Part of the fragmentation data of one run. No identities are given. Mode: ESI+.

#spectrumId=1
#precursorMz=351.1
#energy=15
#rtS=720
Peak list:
69.0;34
98.0;31
101.3;39
160.9;25
162.9;57
164.9;41
182.0;51
189.1;54
191.2;44
199.1;56
208.2;26
229.0;33
229.5;33
248.1;25
267.0;54
275.2;100
306.1;28
307.1;64
319.2;26
$$$$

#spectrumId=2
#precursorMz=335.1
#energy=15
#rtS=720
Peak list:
50.5;65
55.8;26
79.6;79
80.3;79
86.0;27
87.2;21
91.1;21
95.0;24
105.1;28
109.7;27
117.3;22
180.5;28
196.1;31
210.3;80
256.4;30
257.8;24
282.5;22
293.4;22
300.5;64
317.5;100
321.9;25
335.1;36
$$$$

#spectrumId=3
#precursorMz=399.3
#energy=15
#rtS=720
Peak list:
77.0;22
99.0;100
106.1;18
131.2;17
173.1;23
200.3;98
205.0;24
209.1;25
217.7;36
220.9;21
229.8;20
264.3;18
267.3;20
283.3;53
288.2;20
311.3;56
350.9;21
352.8;32
365.5;22
369.7;28
376.4;36
384.3;17
$$$$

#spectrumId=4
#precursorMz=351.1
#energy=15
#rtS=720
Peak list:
108.7;10
115.1;100
130.9;7
145.1;7
149.0;4
164.9;6
176.1;6
186.0;7
194.1;24
247.7;15
254.9;8
265.3;8
267.0;5
273.2;7
278.8;10
288.4;8
351.2;5
$$$$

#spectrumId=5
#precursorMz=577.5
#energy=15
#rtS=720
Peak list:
67.1;6
81.1;15
95.1;21
105.1;7
109.1;11
135.1;9
139.1;7
147.1;7
149.0;11
152.0;10
152.2;9
182.6;10
265.3;10
377.1;7
448.3;7
481.8;26
552.8;7
558.0;7
575.4;11
577.3;10
577.5;100
577.6;97
$$$$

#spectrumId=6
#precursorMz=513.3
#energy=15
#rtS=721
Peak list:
99.1;13
114.0;4
124.1;5
132.1;16
135.0;5
135.1;5
142.1;5
159.1;6
183.1;8
184.1;4
184.1;5
243.1;6
255.2;8
261.1;70
261.3;6
262.1;9
262.1;17
263.1;5
359.1;8
415.3;100
416.3;33
417.3;5
$$$$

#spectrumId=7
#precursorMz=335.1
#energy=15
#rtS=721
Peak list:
91.1;24
95.1;15
105.1;47
116.0;27
133.1;10
139.2;8
142.0;13
152.0;14
153.1;16
163.1;9
183.2;13
203.0;10
207.2;8
220.1;12
230.1;13
257.0;11
281.1;9
303.3;22
335.0;21
335.1;100
335.1;26
335.2;15
$$$$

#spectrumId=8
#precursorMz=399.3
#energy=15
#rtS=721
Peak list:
68.4;47
121.1;39
121.1;48
125.0;75
143.0;47
165.1;75
185.1;64
192.4;51
199.1;44
223.2;78
255.2;40
264.3;80
270.2;40
283.3;88
283.3;76
285.7;82
300.2;51
322.1;40
344.2;100
353.4;38
357.1;91
365.3;82
$$$$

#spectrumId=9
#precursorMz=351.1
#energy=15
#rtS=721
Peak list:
67.7;37
109.4;49
118.9;100
122.1;59
137.3;88
151.0;49
157.8;59
164.9;51
179.0;57
190.1;69
202.2;92
213.1;59
229.0;37
229.1;51
251.0;51
254.9;53
263.1;45
308.3;37
322.4;51
325.1;45
340.0;73
351.2;98
$$$$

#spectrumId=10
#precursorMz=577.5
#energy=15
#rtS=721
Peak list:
57.0;2
67.1;3
67.1;2
109.1;3
118.6;3
121.4;3
137.6;2
149.1;3
159.0;3
159.1;3
161.1;6
221.1;3
255.2;2
265.3;2
281.0;2
507.4;2
542.1;5
560.5;2
577.2;3
577.3;3
577.3;2
577.5;100
$$$$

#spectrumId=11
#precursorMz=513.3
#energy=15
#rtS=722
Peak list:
88.0;5
90.0;4
95.1;4
96.1;4
99.1;5
114.0;6
114.3;4
132.1;4
133.0;5
159.1;6
175.1;5
183.1;9
261.1;79
261.6;4
298.2;4
359.1;6
359.1;13
397.3;5
415.3;100
416.3;50
417.3;5
513.3;10
$$$$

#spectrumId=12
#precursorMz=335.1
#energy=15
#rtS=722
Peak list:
52.5;16
65.2;25
67.2;15
77.9;17
80.4;32
104.1;17
139.1;25
155.5;20
163.0;15
167.9;22
169.2;16
176.5;18
195.2;17
201.8;18
212.2;19
231.0;15
243.1;15
263.6;19
265.3;100
266.1;17
271.9;14
335.1;18
$$$$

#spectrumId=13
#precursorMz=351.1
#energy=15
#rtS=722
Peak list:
57.6;22
69.1;14
106.7;29
127.5;20
134.7;100
134.8;88
170.9;22
173.6;26
185.0;23
198.7;13
219.2;31
225.0;39
225.1;32
251.0;16
251.0;18
254.3;19
264.8;58
271.0;25
283.7;25
288.8;15
326.3;19
351.1;14
$$$$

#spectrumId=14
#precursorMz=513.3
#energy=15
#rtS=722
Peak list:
72.0;7
99.1;7
130.1;4
183.1;3
184.1;4
184.1;6
190.5;6
243.1;6
243.4;3
261.1;34
262.1;3
313.2;4
319.3;4
415.3;100
416.3;6
416.3;22
417.3;4
417.3;11
513.3;3
$$$$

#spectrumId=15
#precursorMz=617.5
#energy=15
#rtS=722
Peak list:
142.4;12
142.9;30
211.5;9
252.3;10
264.3;90
264.7;8
265.3;15
267.8;20
282.3;14
317.3;8
333.3;10
449.3;15
479.8;19
542.8;14
549.5;8
575.1;12
599.5;11
600.5;9
600.6;15
617.5;8
617.5;42
617.5;100
$$$$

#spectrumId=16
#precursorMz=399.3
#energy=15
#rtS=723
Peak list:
79.1;34
99.0;28
99.0;25
100.6;24
107.1;41
113.0;36
121.1;51
125.0;29
143.0;34
184.1;100
204.1;31
209.5;53
213.8;36
230.1;24
245.8;27
262.2;52
283.3;77
284.3;65
299.2;55
302.9;36
311.3;53
399.0;27
$$$$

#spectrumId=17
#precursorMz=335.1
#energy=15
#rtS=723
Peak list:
50.1;13
69.1;8
109.1;7
118.9;7
124.0;5
137.0;7
137.1;100
149.1;7
160.8;5
177.2;12
189.1;5
210.1;5
248.1;15
251.1;26
253.8;20
263.2;5
274.2;4
277.1;7
297.2;9
335.1;34
335.2;4
$$$$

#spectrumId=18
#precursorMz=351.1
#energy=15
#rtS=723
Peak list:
83.1;38
88.1;55
105.0;39
112.1;28
136.1;26
141.0;18
161.1;53
177.9;27
239.4;100
277.6;22
282.1;30
292.2;21
324.2;56
351.2;26
351.2;54
$$$$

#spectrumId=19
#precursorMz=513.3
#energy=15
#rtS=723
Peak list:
88.0;8
95.1;4
99.1;5
116.0;6
142.1;7
184.1;9
191.0;5
226.2;6
243.1;6
261.1;51
262.1;11
262.8;3
263.1;5
313.2;5
359.1;5
401.2;3
415.3;100
416.3;21
417.3;7
513.3;4
$$$$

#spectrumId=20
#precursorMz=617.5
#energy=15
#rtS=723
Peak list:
79.1;5
131.1;4
145.1;4
147.1;3
161.1;3
181.2;3
230.2;4
249.1;3
261.3;4
264.3;51
265.3;6
291.3;4
293.3;4
305.3;4
333.3;5
339.3;5
410.6;4
488.5;13
525.5;4
599.5;6
600.6;5
617.5;100
$$$$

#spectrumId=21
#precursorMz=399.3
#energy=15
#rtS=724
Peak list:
93.1;90
99.0;46
125.0;25
159.1;31
198.1;45
199.1;37
199.1;81
220.0;87
240.2;30
243.1;46
255.2;44
264.5;65
271.2;31
275.8;31
276.1;26
283.3;100
283.3;64
299.2;36
299.6;29
311.3;95
335.7;52
340.4;25
$$$$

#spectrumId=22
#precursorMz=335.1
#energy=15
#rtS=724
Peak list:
50.1;22
51.4;19
55.2;23
55.8;18
57.7;14
63.5;14
68.5;17
69.2;15
79.4;22
94.8;14
121.8;20
133.1;19
140.6;14
166.9;15
200.1;23
204.2;16
213.0;100
238.5;17
266.0;24
280.1;15
300.0;16
335.1;37
$$$$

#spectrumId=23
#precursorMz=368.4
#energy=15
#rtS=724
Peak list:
105.1;6
107.1;10
110.1;3
119.1;12
135.0;4
135.1;7
147.1;12
156.1;3
161.1;15
171.1;4
175.2;5
181.1;3
199.9;5
200.1;3
201.2;3
225.0;3
245.2;8
251.1;3
259.3;4
315.8;5
342.1;4
368.4;100
$$$$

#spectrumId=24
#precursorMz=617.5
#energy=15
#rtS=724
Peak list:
106.5;3
147.1;3
207.1;3
213.2;3
219.2;3
224.4;4
250.3;3
252.3;5
264.3;37
282.3;3
339.3;4
340.3;3
347.3;3
463.4;3
465.8;3
506.4;4
526.5;3
558.6;5
599.5;6
600.6;5
617.3;5
617.5;100
$$$$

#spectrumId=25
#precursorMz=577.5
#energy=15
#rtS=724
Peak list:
73.1;2
81.1;8
83.1;2
147.8;30
174.0;24
176.2;2
227.2;2
238.2;4
277.2;16
301.9;2
308.9;4
309.1;2
352.6;3
355.5;9
437.1;2
439.9;3
477.7;3
491.1;3
536.3;2
577.4;5
577.5;2
577.5;100
$$$$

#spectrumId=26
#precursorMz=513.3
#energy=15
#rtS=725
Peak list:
57.1;6
96.1;6
99.1;7
124.1;8
142.1;5
158.0;5
175.0;6
183.1;5
184.1;13
184.1;6
236.0;7
261.1;93
262.1;14
263.1;6
266.2;5
300.2;5
356.2;6
359.1;9
415.3;100
416.3;37
416.3;7
417.3;9
$$$$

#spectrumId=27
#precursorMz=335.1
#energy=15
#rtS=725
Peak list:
67.1;16
69.1;25
79.1;59
91.1;13
95.1;16
99.0;14
121.1;14
123.1;14
123.1;14
140.9;16
162.9;32
184.0;24
210.9;13
226.7;28
232.9;19
292.7;21
294.3;15
299.7;100
308.1;14
320.4;20
321.3;17
335.1;27
$$$$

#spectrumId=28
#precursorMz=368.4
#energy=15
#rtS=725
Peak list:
51.3;6
77.0;4
81.1;4
91.1;7
104.3;9
105.1;6
111.1;4
113.0;5
117.1;6
131.1;4
135.1;5
148.1;4
191.2;7
201.2;8
226.0;7
229.2;4
233.2;4
268.3;4
321.2;4
327.2;7
335.0;5
368.4;100
$$$$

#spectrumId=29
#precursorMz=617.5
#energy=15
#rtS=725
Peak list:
93.1;4
107.1;3
109.1;4
131.1;3
175.2;3
176.2;4
250.3;4
264.3;49
265.2;3
265.3;4
282.3;11
337.3;4
339.3;3
361.6;3
387.4;4
457.4;4
465.0;3
525.5;3
542.1;21
555.5;5
575.1;8
617.5;100
$$$$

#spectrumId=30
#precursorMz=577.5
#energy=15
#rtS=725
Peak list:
67.1;3
80.1;3
93.1;7
98.0;5
109.1;5
135.3;3
147.1;3
147.1;3
149.1;3
173.1;3
228.5;4
249.3;3
309.1;3
373.2;3
419.6;5
432.5;4
441.7;3
467.5;2
531.3;3
577.5;3
577.5;5
577.5;100
$$$$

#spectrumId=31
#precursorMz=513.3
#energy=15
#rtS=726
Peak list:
72.0;3
85.1;3
113.1;4
113.1;9
130.1;4
142.1;4
159.1;9
184.1;7
243.1;5
261.1;39
262.1;7
263.1;5
326.3;3
359.1;4
397.3;3
398.6;3
400.9;3
415.3;100
416.2;4
416.3;9
417.3;4
$$$$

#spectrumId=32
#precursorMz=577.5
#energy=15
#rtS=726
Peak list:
57.5;7
60.6;4
67.1;6
83.1;7
86.0;4
95.1;7
114.5;5
147.1;5
175.5;6
192.8;5
213.1;4
220.6;5
264.3;4
264.7;5
278.6;6
313.3;9
357.1;4
365.6;4
393.6;6
544.0;6
552.2;4
577.5;100
$$$$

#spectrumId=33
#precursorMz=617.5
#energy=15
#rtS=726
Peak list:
95.1;6
121.1;4
130.7;8
131.1;4
152.5;7
173.1;3
227.2;5
251.1;3
252.3;5
256.2;3
261.2;6
264.3;67
265.3;4
265.3;7
282.3;6
363.3;3
373.4;3
575.1;17
575.1;5
576.1;5
599.5;10
617.5;100
$$$$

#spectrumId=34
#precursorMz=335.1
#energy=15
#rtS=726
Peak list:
74.9;100
93.4;50
103.1;41
107.1;67
109.1;31
118.9;33
127.1;34
135.3;59
161.1;41
195.7;41
196.9;41
199.1;37
202.3;34
206.1;43
220.1;40
225.1;76
253.2;46
255.1;61
319.2;51
320.3;49
327.3;57
335.1;99
$$$$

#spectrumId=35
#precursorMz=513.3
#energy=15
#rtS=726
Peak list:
95.1;5
99.1;9
109.0;5
142.1;6
142.1;13
166.1;7
175.1;9
175.7;8
184.1;10
207.5;16
243.1;30
244.1;7
258.0;11
261.1;57
262.1;15
286.2;6
415.3;100
416.3;32
417.3;11
449.2;7
476.8;5
513.4;5
$$$$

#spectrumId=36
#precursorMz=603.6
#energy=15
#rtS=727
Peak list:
95.1;10
115.9;8
174.1;6
197.3;8
252.3;6
254.3;6
264.3;22
297.2;5
328.5;9
343.1;12
367.3;5
460.3;10
481.1;11
495.3;6
499.0;8
532.0;13
575.1;25
575.1;16
603.4;14
603.5;6
603.6;100
603.6;32
$$$$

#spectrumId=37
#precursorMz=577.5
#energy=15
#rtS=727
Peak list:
91.1;3
107.1;2
109.1;3
111.1;5
115.3;2
118.6;2
121.1;2
149.0;2
249.0;2
265.2;3
265.3;3
283.1;2
290.0;4
339.3;2
438.4;3
443.8;2
444.3;2
489.7;3
500.6;3
577.3;5
577.4;3
577.5;100
$$$$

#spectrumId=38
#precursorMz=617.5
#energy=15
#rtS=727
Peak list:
69.1;7
93.1;5
93.5;4
95.1;7
107.1;7
121.1;4
130.1;4
131.1;5
201.2;9
250.3;7
252.3;7
264.3;68
265.3;4
265.3;4
282.3;4
317.3;4
449.3;4
575.1;22
575.1;8
576.1;4
599.5;11
617.5;100
$$$$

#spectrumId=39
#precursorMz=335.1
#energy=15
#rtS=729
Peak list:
56.8;33
81.1;56
82.4;37
84.1;35
87.0;65
95.1;62
120.9;50
136.9;37
145.1;48
157.0;44
157.1;60
163.7;40
164.9;38
177.9;60
192.9;50
194.1;42
196.2;79
221.0;50
250.5;56
253.1;44
335.1;100
335.2;69
$$$$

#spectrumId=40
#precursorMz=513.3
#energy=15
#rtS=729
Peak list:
99.0;4
114.1;5
142.1;14
159.1;8
184.1;11
196.3;4
237.9;6
243.1;4
253.2;5
261.1;40
261.1;13
262.1;6
273.3;9
354.7;4
359.1;7
389.4;5
415.3;100
416.3;11
416.3;24
417.3;6
417.3;5
452.3;4
$$$$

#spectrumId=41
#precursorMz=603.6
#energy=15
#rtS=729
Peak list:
81.1;3
83.1;4
97.7;3
108.1;3
135.1;10
215.0;4
243.1;5
247.3;4
252.3;4
264.3;21
265.3;7
266.3;4
289.1;4
298.3;3
365.2;6
379.2;3
415.5;3
481.1;3
522.8;5
575.1;41
576.1;7
603.6;100
$$$$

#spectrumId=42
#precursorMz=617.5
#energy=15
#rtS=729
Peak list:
78.0;7
78.3;8
84.2;6
91.1;6
121.1;8
166.5;5
247.6;12
253.3;8
264.3;81
265.3;16
275.3;5
294.4;6
317.3;7
335.3;5
339.3;5
348.7;5
388.7;7
517.1;5
570.6;6
575.1;28
576.1;9
617.5;100
$$$$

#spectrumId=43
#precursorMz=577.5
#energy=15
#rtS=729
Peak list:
83.1;3
83.4;4
109.1;3
112.1;3
129.1;3
137.1;3
137.1;2
198.0;2
208.6;5
219.3;3
233.0;2
242.6;2
264.1;3
322.7;2
426.1;3
427.8;3
472.3;2
495.8;3
551.9;3
575.3;2
577.5;5
577.5;100
$$$$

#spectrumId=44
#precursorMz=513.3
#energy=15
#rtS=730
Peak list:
96.1;5
98.0;4
114.0;5
124.1;12
125.1;3
130.1;3
138.1;3
142.1;11
171.1;4
181.1;3
184.1;8
184.1;5
243.1;4
261.1;63
335.9;4
359.1;9
359.1;4
383.1;7
390.6;3
415.3;100
416.3;31
417.3;5
$$$$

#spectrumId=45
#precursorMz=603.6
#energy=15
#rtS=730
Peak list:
93.1;10
101.0;10
107.1;5
157.1;6
189.8;4
195.9;4
223.1;4
255.2;5
264.3;15
266.3;5
282.3;5
296.0;5
299.1;5
315.5;5
339.3;4
343.1;7
395.2;6
419.1;5
462.8;6
575.1;22
575.1;36
603.6;100
$$$$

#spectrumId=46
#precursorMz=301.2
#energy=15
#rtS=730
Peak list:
82.1;66
93.1;81
128.9;100
133.1;57
133.9;43
144.9;49
155.1;81
165.8;40
185.1;62
187.1;38
192.0;38
195.0;66
203.1;45
204.1;55
230.0;51
239.0;55
242.1;47
244.1;70
262.1;87
262.2;74
301.1;51
301.2;74
$$$$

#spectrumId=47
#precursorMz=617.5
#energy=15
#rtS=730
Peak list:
79.1;3
95.1;3
119.1;4
121.1;6
135.1;5
216.0;3
250.3;7
264.3;40
265.3;5
282.3;11
339.3;5
365.3;4
370.7;3
430.4;3
500.1;3
507.5;4
525.5;4
561.5;4
575.1;32
599.5;7
600.5;5
617.5;100
$$$$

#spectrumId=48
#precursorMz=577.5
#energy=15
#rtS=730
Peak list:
81.1;4
93.1;3
95.1;3
97.1;4
109.1;4
124.1;3
135.1;4
149.0;9
152.1;5
163.2;3
171.0;3
189.6;5
199.0;3
215.0;5
266.3;8
278.1;5
281.1;3
364.8;3
446.7;4
495.2;3
507.9;4
577.5;100
$$$$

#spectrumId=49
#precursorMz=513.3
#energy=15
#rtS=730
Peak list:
88.0;4
99.1;5
116.0;3
124.1;5
132.1;8
141.1;6
142.1;6
159.1;6
161.9;4
184.1;5
243.1;5
261.1;47
262.1;12
263.1;5
359.1;8
377.4;3
405.0;3
415.3;100
416.3;45
417.3;11
418.3;4
456.1;5
$$$$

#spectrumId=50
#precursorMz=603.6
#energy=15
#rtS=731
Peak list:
83.7;3
111.1;4
121.1;7
121.1;7
150.1;4
151.2;4
193.2;4
205.2;3
237.2;4
247.3;6
252.3;7
261.9;7
264.3;28
265.3;6
276.2;4
395.3;5
481.1;6
530.5;6
575.1;30
575.1;27
587.6;7
603.6;100
$$$$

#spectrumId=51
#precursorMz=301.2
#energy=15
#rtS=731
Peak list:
106.5;55
130.9;38
142.0;38
162.1;75
177.9;30
179.9;28
204.0;34
216.1;62
221.9;30
229.2;100
240.1;58
241.1;30
263.1;40
269.1;26
269.1;45
286.2;49
301.2;60
$$$$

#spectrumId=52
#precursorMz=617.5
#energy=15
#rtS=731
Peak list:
54.3;4
91.4;4
119.1;5
121.1;4
137.1;6
187.2;4
227.2;4
237.2;4
250.3;7
255.2;4
261.2;3
264.3;47
265.3;8
282.3;5
335.3;7
481.1;4
575.1;20
575.1;13
576.1;7
599.5;11
600.6;4
617.5;100
$$$$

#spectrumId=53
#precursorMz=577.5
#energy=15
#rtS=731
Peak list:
68.6;3
79.1;3
91.1;9
135.1;5
135.1;3
137.1;4
156.2;3
163.2;7
183.2;3
191.6;3
200.1;3
247.3;4
255.0;3
310.3;4
313.3;3
377.2;3
523.2;3
544.8;4
577.4;8
577.5;3
577.5;100
577.6;3
$$$$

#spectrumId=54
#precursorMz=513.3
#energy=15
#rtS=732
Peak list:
82.1;5
110.5;4
142.1;9
159.1;7
159.1;4
177.1;8
243.1;9
261.1;49
262.1;10
351.8;4
359.1;5
363.6;9
401.3;6
415.3;100
415.3;5
416.1;5
416.3;11
416.3;4
417.3;12
511.4;4
513.3;5
513.5;4
$$$$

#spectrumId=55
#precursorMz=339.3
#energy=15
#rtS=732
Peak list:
63.4;65
90.0;61
121.1;32
122.1;34
151.2;27
155.1;36
165.6;47
179.0;28
186.0;51
197.1;52
205.9;30
207.2;67
212.1;59
226.8;26
237.1;31
248.0;38
252.1;31
267.1;100
273.1;30
302.2;27
339.3;84
339.3;31
$$$$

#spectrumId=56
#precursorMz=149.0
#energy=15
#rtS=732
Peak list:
65.0;98
117.9;100
121.0;84
$$$$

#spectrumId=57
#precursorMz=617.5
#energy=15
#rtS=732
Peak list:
83.1;4
93.1;7
95.1;4
107.1;6
123.1;6
147.1;6
160.1;3
252.3;7
264.3;61
266.3;5
268.3;6
282.3;7
339.3;8
462.4;4
529.8;4
569.2;4
575.1;40
576.1;13
599.5;4
600.5;3
600.5;4
617.5;100
$$$$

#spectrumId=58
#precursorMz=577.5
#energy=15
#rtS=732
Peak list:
75.1;4
81.1;13
91.1;4
97.1;6
107.1;5
121.1;6
135.1;7
167.1;4
191.2;4
213.4;3
221.1;4
222.1;4
264.3;3
265.3;11
267.0;4
274.2;3
281.1;3
395.4;3
447.3;4
532.4;3
577.5;6
577.5;100
$$$$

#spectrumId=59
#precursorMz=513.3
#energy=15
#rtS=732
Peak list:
106.8;25
114.0;5
133.1;4
142.1;7
155.2;4
159.1;10
164.0;4
169.0;4
226.2;6
261.1;34
262.1;5
354.6;6
360.1;8
369.8;4
415.3;100
416.3;10
416.3;28
417.3;4
417.3;4
489.9;5
503.0;4
513.3;4
$$$$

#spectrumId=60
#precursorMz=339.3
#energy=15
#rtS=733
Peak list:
75.0;23
80.1;48
81.1;34
88.1;58
93.1;25
95.1;29
96.1;37
98.1;23
101.0;24
117.1;73
121.1;35
141.2;30
195.0;38
209.6;59
260.9;42
265.3;93
268.2;47
269.6;34
301.2;34
325.2;100
339.3;23
339.3;85
$$$$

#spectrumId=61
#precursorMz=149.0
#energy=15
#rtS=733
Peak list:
65.1;86
104.9;84
107.1;100
118.1;93
138.1;44
$$$$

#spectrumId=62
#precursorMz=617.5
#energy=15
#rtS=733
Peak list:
81.1;4
107.1;6
110.9;4
121.1;3
122.3;6
133.1;3
149.1;4
166.0;4
178.2;9
189.3;4
264.3;57
265.3;6
265.3;11
314.3;5
340.4;4
474.9;4
525.5;5
527.5;5
575.1;29
576.1;7
599.5;8
617.5;100
$$$$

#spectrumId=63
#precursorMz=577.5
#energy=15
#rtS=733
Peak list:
81.1;7
91.1;2
95.1;3
95.1;5
149.1;3
218.7;3
232.0;29
241.0;3
246.3;5
247.2;3
256.9;5
265.3;5
416.0;3
468.7;2
469.6;3
485.5;2
485.8;3
546.7;3
562.3;2
577.2;2
577.4;3
577.5;100
$$$$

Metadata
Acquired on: Waters SYNAPT G2-S
